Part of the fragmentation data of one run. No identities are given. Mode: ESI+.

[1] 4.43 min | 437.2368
10 to 50%: 123.0808 156.1243 189.1050 195.0916 211.1440 215.1389 261.0468 317.9717 363.9055 369.9903 377.2173 377.7348 400.9917. over 50%: 437.2348.

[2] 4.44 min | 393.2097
10 to 50%: 132.0851 149.0232 163.0318 165.0915 263.0068 274.0453 303.1826 309.9974 311.1668 312.9091 331.2109 348.1054 351.1010. over 50%: 393.2115.

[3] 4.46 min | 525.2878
up to 10%: 84.0835 148.9901 279.1231 333.0840 344.2001 370.8742 431.3640. 10 to 50%: 84.0452 110.0713 123.1162 337.1106 408.0602 485.2838. over 50%: 525.2880.

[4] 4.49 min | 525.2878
10 to 50%: 116.0908 129.0995 197.0065 313.2035 314.2056 322.1552 356.0574 360.2179 372.9097 386.3250 398.4325 446.3839 476.5482. over 50%: 525.2902.

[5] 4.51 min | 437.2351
10 to 50%: 84.0822 86.1005 110.0697 143.9908 148.0477 172.0968 198.1011 208.9765 232.8730 254.1564 266.1692 274.0126 336.9771. over 50%: 437.2362.

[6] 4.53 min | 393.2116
10 to 50%: 110.0713 122.8759 141.0022 143.0003 150.1205 180.1068 183.0424 198.0730 249.1646 295.2027 327.1646 346.6977 349.1213. over 50%: 393.2084.

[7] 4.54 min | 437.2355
10 to 50%: 87.0436 101.0703 130.1050 154.0967 154.9615 159.0863 173.9183 219.1194 230.9626 238.8746 291.1692 331.2112 363.1058. over 50%: 437.2354.

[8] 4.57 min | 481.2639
10 to 50%: 120.0824 141.0576 172.0939 212.0594 220.9918 252.0784 269.1133 311.7953 352.6931 364.1482 370.9582 383.1705 434.5319. over 50%: 481.2632.

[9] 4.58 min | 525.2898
10 to 50%: 84.9588 123.1183 177.0492 195.1220 232.0908 325.2722 330.1950 332.1122 346.1424 350.1369 420.1666 473.3205 506.9236. over 50%: 525.2867.

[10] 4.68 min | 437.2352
up to 10%: 298.2435 347.9984 357.0186 428.3271. 10 to 50%: 84.0799 96.0602 136.9427 172.0955 285.0896 298.2023 336.7111 338.2274 356.8910. over 50%: 437.2381.

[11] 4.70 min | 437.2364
10 to 50%: 98.9911 110.0726 115.0518 179.1188 188.9935 238.1385 243.0579 280.0478 302.9550 313.2116 326.1809 356.2195 356.8764. over 50%: 437.2371.

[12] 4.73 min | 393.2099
10 to 50%: 86.0951 95.0712 124.9716 129.1006 215.9624 216.0559 225.9040 229.1151 239.1038 277.1115 337.9600 344.0238 383.2415. over 50%: 393.2119.

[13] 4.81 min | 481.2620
up to 10%: 109.0727 136.0835 151.0134 155.1377 172.0952 290.8410 308.1704 358.8768 383.1831 447.1326. 10 to 50%: 84.0818 129.0996 157.1147. over 50%: 481.2630.

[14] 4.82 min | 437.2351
up to 10%: 110.0715 158.1079 189.1328 214.0794 224.9102 260.1429 271.1644 283.0361 298.9066 330.1020 339.2182. 10 to 50%: 290.9563 298.9790. over 50%: 437.2383.

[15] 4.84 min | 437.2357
10 to 50%: 87.0456 112.0846 149.9013 166.0585 170.1503 172.0994 212.0943 215.1011 285.3445 299.0712 313.1959 318.7877 344.0564. over 50%: 437.2383.

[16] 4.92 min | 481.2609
up to 10%: 129.1028 152.0435 173.1292 181.1034 223.1586 396.9941. 10 to 50%: 121.1021 143.1217 144.0954 172.0995 197.1268 311.0383 327.1219. over 50%: 481.2635.

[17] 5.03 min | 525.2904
up to 10%: 120.0872 150.0916 199.0686 258.1305 267.1241 432.0260 433.1960 453.8285 462.3885 466.2006. 10 to 50%: 138.1365 223.1104 335.0650. over 50%: 525.2896.

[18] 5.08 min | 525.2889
up to 10%: 125.0740 185.1168 235.1208 252.2592 368.0596 410.9859 456.9124 459.1369 484.2209 484.8957. 10 to 50%: 86.0601 383.0630 523.2581. over 50%: 525.2907.

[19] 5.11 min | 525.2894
10 to 50%: 105.0336 111.1252 132.9780 227.8474 257.0713 299.1235 303.0936 330.1637 360.0110 371.0552 399.3428 454.2606 522.9305. over 50%: 525.2907.

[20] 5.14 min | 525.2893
up to 10%: 136.0789 157.0824 201.1212 204.1319 216.1466 234.9256 297.2561 340.9303 378.1881 379.1744. 10 to 50%: 102.0924 196.0567 523.2667. over 50%: 525.2900.

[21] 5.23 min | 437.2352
up to 10%: 187.0259 203.1166 220.8392 220.9042 276.0673 278.1222 305.9696 311.8669 390.0471 435.2095. 10 to 50%: 158.0807 172.0969 211.0686. over 50%: 437.2382.

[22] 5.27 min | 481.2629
up to 10%: 120.0806 325.0044. 10 to 50%: 136.0757 172.0929 173.1019 209.1407 254.1055 279.0175 287.1376 327.1365 348.1990 355.9495 460.1427. over 50%: 481.2628.

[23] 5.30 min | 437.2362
up to 10%: 114.0632 129.1003 130.0895 133.0604 146.0665 150.9011 185.1167 274.0690 319.9712 369.2765 393.1264. 10 to 50%: 172.0990 313.2061. over 50%: 437.2376.

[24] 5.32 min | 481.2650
10 to 50%: 129.1075 150.9354 186.1080 187.0800 192.1464 199.0770 271.1289 315.9519 318.0449 374.2669 389.1089 421.2117 447.8058. over 50%: 481.2655.

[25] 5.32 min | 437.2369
up to 10%: 140.0748 257.0648 323.1616 328.9980 374.1823 402.0883. 10 to 50%: 91.0541 95.0848 173.1072 335.1814 338.8451 356.9441 428.8831. over 50%: 437.2366.

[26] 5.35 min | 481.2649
up to 10%: 102.0663 155.0808 183.0115 198.0071 240.0534 257.1477 336.9612 341.1689 391.2291 431.7078 476.0764 479.2870. 10 to 50%: 247.1267. over 50%: 481.2615.

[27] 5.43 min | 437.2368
up to 10%: 291.0683. 10 to 50%: 121.0891 132.1083 172.0956 201.0451 209.0861 212.0903 213.1208 221.1284 237.0447 260.9677 280.9233 429.0479. over 50%: 437.2355.

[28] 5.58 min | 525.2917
up to 10%: 110.0749 130.0625 262.1446 295.1251 315.2000 333.0090 339.1968 373.0799 415.1310 420.2702 447.0031. 10 to 50%: 129.1053 220.9041. over 50%: 525.2882.

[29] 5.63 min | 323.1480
up to 10%: 134.0737 177.1266 193.9999 254.0938 271.0960. 10 to 50%: 52.8945 84.9608 130.0860 136.0767 197.0853 251.1263 281.0769 321.2778. over 50%: 323.1472.

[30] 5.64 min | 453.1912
10 to 50%: 84.9628 87.0458 105.0704 145.0331 172.0957 195.0673 228.1476 249.1309 286.0946 294.1219 320.1103 359.8872 393.2156. over 50%: 453.1908.

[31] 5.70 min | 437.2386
up to 10%: 125.0963 141.9568 159.0018 166.1795 177.1028 183.8534 188.9582 238.0683 241.9518 251.9059 322.0194 427.2264. 10 to 50%: 202.1053. over 50%: 437.2371.

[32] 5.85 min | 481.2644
up to 10%: 116.9625 190.0555 249.1110 301.1535 305.1877 310.0022. 10 to 50%: 86.0639 87.0431 133.0731 138.1343 172.0982 172.1202 254.0999. over 50%: 481.2619.

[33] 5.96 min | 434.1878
up to 10%: 157.0604 163.0301 166.0372 172.9847 249.1060 289.1406. 10 to 50%: 105.0685 107.0860 120.0908 135.0819 136.0852 153.0310 303.1216. over 50%: 119.0871.

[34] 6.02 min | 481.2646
up to 10%: 101.0590 155.0294 224.1159 244.1648 253.1511 254.1388 259.0745 265.1404 283.0741 382.6985. 10 to 50%: 87.0442 172.0982 254.1011. over 50%: 481.2646.

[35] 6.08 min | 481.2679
up to 10%: 86.0621 131.0916 164.9162 186.1198 216.9661 256.9889 259.0996 292.8794 367.2482 390.2360 401.8819. 10 to 50%: 172.0964 254.1008. over 50%: 481.2621.

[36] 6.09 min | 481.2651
up to 10%: 113.0975 144.0631 181.0372 212.0905 224.1067 265.0302 284.1517 307.1951 369.8050 457.1981. 10 to 50%: 87.0482 172.0974 254.1007. over 50%: 481.2659.

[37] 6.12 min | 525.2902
up to 10%: 96.0919 158.0836 164.9342 193.0353 261.9811 316.7555 319.0840 392.0172 406.1815 411.4183 453.1526. 10 to 50%: 172.0998 241.0500. over 50%: 525.2912.

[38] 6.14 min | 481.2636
up to 10%: 99.0468 110.1010 112.1146 137.0596 177.9560 186.1232 249.1659 265.1353 268.9637 300.1497 329.0242. 10 to 50%: 87.0479 254.1059. over 50%: 481.2646.

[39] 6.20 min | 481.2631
up to 10%: 109.0294 119.0658 129.1032 217.0862 227.0234 239.8292 254.1044 305.0561 317.0028 347.2140 433.1928 442.2639. 10 to 50%: 172.0969. over 50%: 481.2653.

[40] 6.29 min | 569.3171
up to 10%: 131.0028 164.9212 165.1051 217.0363 231.0975 243.1095 254.1143 268.1262 343.2214 345.2387 357.1325 359.2581. 10 to 50%: 172.0993. over 50%: 569.3163.

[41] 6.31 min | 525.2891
up to 10%: 199.9930 278.1559 342.7028 347.0551 378.1352 379.2376 422.2009 436.1024 516.7892. 10 to 50%: 216.0684 317.1412 323.1627 335.1518. over 50%: 525.2918.

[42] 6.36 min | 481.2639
up to 10%: 172.0948 173.1024 229.1640 237.1403 290.9709 293.1382 301.1871 312.6859 331.1260 411.1555 458.2104 466.7814. 10 to 50%: 232.9348. over 50%: 481.2644.

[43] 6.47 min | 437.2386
10 to 50%: 158.0811 204.0587 206.9281 225.1436 283.1776 296.8356 299.0900 300.8423 324.9661 341.9929 359.2548 383.2118 387.2068. over 50%: 437.2403.

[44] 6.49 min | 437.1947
10 to 50%: 130.0870 138.1556 162.1330 164.9854 172.0935 183.1510 234.9568 249.1190 249.9888 291.7650 309.9924 335.1680 380.2371. over 50%: 437.1951.

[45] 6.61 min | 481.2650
up to 10%: 94.9902 158.0836 166.0876 186.1086 188.0328 257.1677 280.9876 297.1817 314.1606 385.0430 421.1967 440.0716. 10 to 50%: 172.0987. over 50%: 481.2646.

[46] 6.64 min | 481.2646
up to 10%: 87.0495 158.0897 172.0981 210.1633 211.1066 229.1310 254.0982 293.1826 296.9248 317.6831 336.1221 367.2029 405.8131. over 50%: 481.2643.

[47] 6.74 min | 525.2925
up to 10%: 195.0876 199.0948 224.0954 231.1428 257.1235 316.0807 325.1222 327.1850 346.1897 351.3012 417.1562 485.3619. 10 to 50%: 172.1002. over 50%: 525.2915.

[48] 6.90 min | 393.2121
10 to 50%: 98.9736 149.0255 151.0457 181.0586 181.1228 193.0546 200.1336 203.9564 212.0983 273.0967 274.1028 285.0875 333.3180. over 50%: 393.2124.

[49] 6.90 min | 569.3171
10 to 50%: 160.9329 181.1148 249.0718 256.8457 256.9540 284.2256 305.0251 316.0588 321.1823 337.0993 343.2205 376.6946 409.7426. over 50%: 569.3171.

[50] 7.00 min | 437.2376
up to 10%: 100.9911 119.0949 154.9651 154.9824 173.0503 210.0769 222.8322 247.1527 258.0388 277.9969 356.8929 387.8880. 10 to 50%: 130.0878. over 50%: 437.2402.

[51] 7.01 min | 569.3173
up to 10%: 86.0789 90.9767 184.8931 211.0634 254.1262 281.1857 327.1954 339.1957 356.9379 475.2936. 10 to 50%: 120.9868 172.0987 254.1009. over 50%: 569.3182.

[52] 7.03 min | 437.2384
up to 10%: 125.0959 126.1080 212.1332 237.0609 288.1501 319.1609 343.0342 345.2393 359.6544. 10 to 50%: 105.0747 142.9607 349.1939 435.2276. over 50%: 437.2397.

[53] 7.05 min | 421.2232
up to 10%: 139.0521 148.9814 158.0088 184.9770 186.0898 221.1088 223.0254 267.1217 283.0878 286.1530 293.0979 300.9704 419.1819. over 50%: 421.2221.

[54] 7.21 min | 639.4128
up to 10%: 115.0894 123.0112 163.0127 208.1045 235.0699 317.1984 321.2578 361.3004 365.1988 366.1567 375.2000 478.2065. 10 to 50%: 301.1415. over 50%: 639.4131.

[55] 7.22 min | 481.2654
up to 10%: 172.0967 172.1245 183.1110 198.9933 216.0278 222.0291 252.1373 253.2147 254.1033 298.7331 305.0604 390.0878. 10 to 50%: 301.1457. over 50%: 481.2652.

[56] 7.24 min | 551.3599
up to 10%: 102.0608 111.0399 187.1191 199.0919 230.8952 237.2175 274.1299 287.1628 301.1458 321.1988 352.1477 353.1892. 10 to 50%: 277.2148. over 50%: 551.3589.

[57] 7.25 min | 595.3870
up to 10%: 187.9003 199.1034 307.1543 315.1839 320.2297 321.1334 327.2353 342.2070 389.2444 525.3002. 10 to 50%: 301.1483 319.2233 321.2023. over 50%: 595.3860.

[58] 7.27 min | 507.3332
up to 10%: 126.0727 140.0778 142.0736 155.0753 171.0745 199.0952 234.0748 243.1261 301.1917 302.1469 327.2394 421.2300 447.3460. over 50%: 507.3341.

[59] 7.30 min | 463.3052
up to 10%: 80.9550 130.0858 141.0919 156.0842 199.0998 256.1237 324.2542 325.7988 337.2754 377.1988 401.2857 461.5024. 10 to 50%: 337.1660. over 50%: 463.3065.

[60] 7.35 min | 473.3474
up to 10%: 86.0605 87.0499 172.0979 193.1185 205.0171 248.9155 250.1212 254.1030 325.2713 442.1681 471.1861. 10 to 50%: 87.0643 108.0894. over 50%: 473.3476.

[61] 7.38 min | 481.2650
up to 10%: 131.0008 135.0518 158.0812 172.0163 185.9785 188.0635 253.0025 254.0992 331.2239 355.1113 355.2027 434.2117. 10 to 50%: 172.0977. over 50%: 481.2650.

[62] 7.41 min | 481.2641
up to 10%: 107.9675 130.0856 168.1048 169.0391 172.0983 205.1280 251.1438 254.1080 326.1429 393.2071 395.0580 412.3104. 10 to 50%: 345.2368. over 50%: 481.2644.

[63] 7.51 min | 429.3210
up to 10%: 90.9786 158.9722 163.9275 210.2614 240.0791 251.1343 272.1748 278.0434 312.3017 313.3017 343.2295 383.0966. 10 to 50%: 311.2985. over 50%: 429.3210.

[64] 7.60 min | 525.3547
up to 10%: 90.9787 95.0911 172.1008 178.0837 181.1259 188.0992 270.1116 331.2191 430.2987 447.3063 505.3600 518.9706. 10 to 50%: 371.2501. over 50%: 525.3522.

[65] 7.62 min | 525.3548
up to 10%: 220.9289 343.2266. 10 to 50%: 172.0990 213.0932 251.1569 254.1011 297.2408 301.1386 315.2335 327.2232 371.1685 512.9884 522.6093. over 50%: 525.3549.

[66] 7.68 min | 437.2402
up to 10%: 90.9750 165.1365 242.8410 249.1291 291.2330 343.2118 355.2208 407.2531. 10 to 50%: 158.8973 217.1691 225.0638 275.1810 435.2283. over 50%: 437.2393.

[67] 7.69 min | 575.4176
up to 10%: 149.0301 163.0053 177.0137 177.0534 207.8934 247.8881 282.0189 301.1509 321.2434 327.2284 329.2523 363.1129 509.4421. over 50%: 575.4151.

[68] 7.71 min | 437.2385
up to 10%: 82.9470 86.0624 87.0481 130.8373 135.1168 137.0740 167.0372 170.9962 172.9931 215.1554 309.1258 315.7912. 10 to 50%: 172.1032. over 50%: 437.2373.

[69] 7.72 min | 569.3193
up to 10%: 165.0061 208.1457 218.0751 315.1853 327.2284 369.2445 393.9885 404.6656 470.9708 527.0901. 10 to 50%: 301.1420 345.1699 550.2952. over 50%: 569.3198.

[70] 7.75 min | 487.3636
up to 10%: 87.0444 135.0012 148.9863 160.9207 194.9932 197.9634 221.1503 255.1078 263.1443 299.0837 312.2954 320.2255 418.2572. over 50%: 487.3638.

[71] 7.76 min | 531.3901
10 to 50%: 87.0462 135.1213 137.9667 158.0839 166.0213 167.0243 172.0986 194.0783 231.0914 254.1020 301.1424 327.2426 516.3836. over 50%: 531.3889.

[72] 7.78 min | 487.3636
up to 10%: 87.0463 148.9792 285.2227 346.0792 485.2313 485.2794. 10 to 50%: 172.1010 186.1227 240.0858 255.0562 255.1059 291.2382 311.2942. over 50%: 487.3659.

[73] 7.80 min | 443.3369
up to 10%: 101.0574 129.1016 228.1101. 10 to 50%: 136.0869 172.1004 173.0028 178.9898 212.8845 240.0847 259.0177 261.1325 296.0018 322.2177. over 50%: 443.3383.

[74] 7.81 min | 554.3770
up to 10%: 117.0970 148.9818 172.0979 175.1334 178.1212 182.9635 216.9262 246.0205 277.2229 369.2374 371.2427 389.2472 549.2893. over 50%: 554.3761.

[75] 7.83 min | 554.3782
up to 10%: 102.0931 117.0986 176.0448 215.0420 260.1483 301.1420 331.2023 389.2517 487.3094 505.3415 546.6324 551.3505 552.4198. over 50%: 554.3752.

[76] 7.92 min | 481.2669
up to 10%: 109.0652 123.1239 141.9481 147.1218 170.9678 225.0639 228.0409 261.9209 279.1789 295.0995 361.0338 428.9891. 10 to 50%: 172.1035. over 50%: 481.2659.

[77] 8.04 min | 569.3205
up to 10%: 122.1092 451.4546. 10 to 50%: 102.0980 147.0856 175.1367 240.0964 291.2296 301.1458 343.2263 356.3307 368.3504 389.2581 447.2945. over 50%: 569.3214.

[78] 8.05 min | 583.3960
up to 10%: 107.9698 133.0858 140.0692 158.9675 176.1211 184.8896 198.0727 240.9490 252.8799 293.1732 305.2435 341.1528 389.2617. over 50%: 583.3981.

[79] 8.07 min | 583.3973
up to 10%: 55.9298 169.0887 191.0280 252.8842 255.1643 293.1677 306.8238 325.8208 343.2306 387.2592 505.3349 510.5291 581.8043. over 50%: 583.3994.

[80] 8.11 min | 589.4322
up to 10%: 128.0671 140.0670 144.0686 200.8636 297.9134 305.2507 314.1338 333.2398 349.2710 359.2301 523.2965 529.4532. 10 to 50%: 184.8921. over 50%: 589.4332.

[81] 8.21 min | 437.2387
up to 10%: 90.9788 98.0722 155.0223 201.1054 219.0830 220.2114 252.8765 271.3199 290.2194 297.8029 389.3517 393.2391. 10 to 50%: 184.8892. over 50%: 437.2399.

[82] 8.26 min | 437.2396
up to 10%: 105.0711 107.0897 151.0391 158.0816 158.9928 172.0926 173.1346 207.0262 213.0934 229.0688 249.1137 253.1711 432.5209. over 50%: 437.2407.

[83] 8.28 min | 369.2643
10 to 50%: 95.0895 107.0898 109.0695 130.0634 137.8854 179.9566 217.1929 241.0110 263.1709 263.2354 272.1201 324.3337 326.2231. over 50%: 369.2674.

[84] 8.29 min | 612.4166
up to 10%: 115.0791 172.0939 184.8916 217.0640 244.8528 255.2503 291.2085 299.1223 301.1483 317.9539 389.2591 505.3328 519.8237. over 50%: 612.4195.

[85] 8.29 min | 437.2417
up to 10%: 95.0895 112.9840 143.0968 151.0758 166.1704 172.1005 174.9888 185.8909 186.9184 207.0034 239.0800 297.1557 320.2762. over 50%: 437.2404.

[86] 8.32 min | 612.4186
up to 10%: 95.0836 158.9727 184.8892 227.1144 331.2232 352.7939 359.2223 381.2508 389.2533 463.4738 503.3236 517.1076 563.3719. over 50%: 612.4175.

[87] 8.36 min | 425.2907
up to 10%: 82.9445 123.0820 188.0395 210.9254 221.9583 230.0775 249.1040 301.1383 324.3368 326.8044 357.2506 385.2626 423.4612. over 50%: 425.2894.

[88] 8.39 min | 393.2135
10 to 50%: 82.9597 87.0444 97.1256 115.9633 134.1227 168.1308 172.0984 178.0467 279.2450 345.2750 347.3782 351.1376 391.2835. over 50%: 393.2105.

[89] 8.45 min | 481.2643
up to 10%: 130.0859 169.1584 172.0968 196.0275 254.7326 272.1493 288.1172 297.2204 339.1732 343.2378 379.7423 453.4124. 10 to 50%: 184.8901. over 50%: 481.2669.

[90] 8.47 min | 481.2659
up to 10%: 147.0036 184.1038 254.1013 284.8201 284.8704 380.1336 387.8108 475.0393 478.2420. 10 to 50%: 172.0965 184.8852 353.3203 397.7104. over 50%: 481.2670.

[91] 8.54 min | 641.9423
up to 10%: 146.9168 184.8259 240.0872 242.8595 246.1355 274.7854 303.1230 311.1142 346.9894 500.8644 560.3289 611.2271. 10 to 50%: 184.8908. over 50%: 641.9421.

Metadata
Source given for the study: environmental samples
Instrument: maXis
Preparation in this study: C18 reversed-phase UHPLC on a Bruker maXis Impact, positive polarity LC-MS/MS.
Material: bacterial isolate
Setting: cave
Title: Cave Bacteria Metabolic Profiling
MassIVE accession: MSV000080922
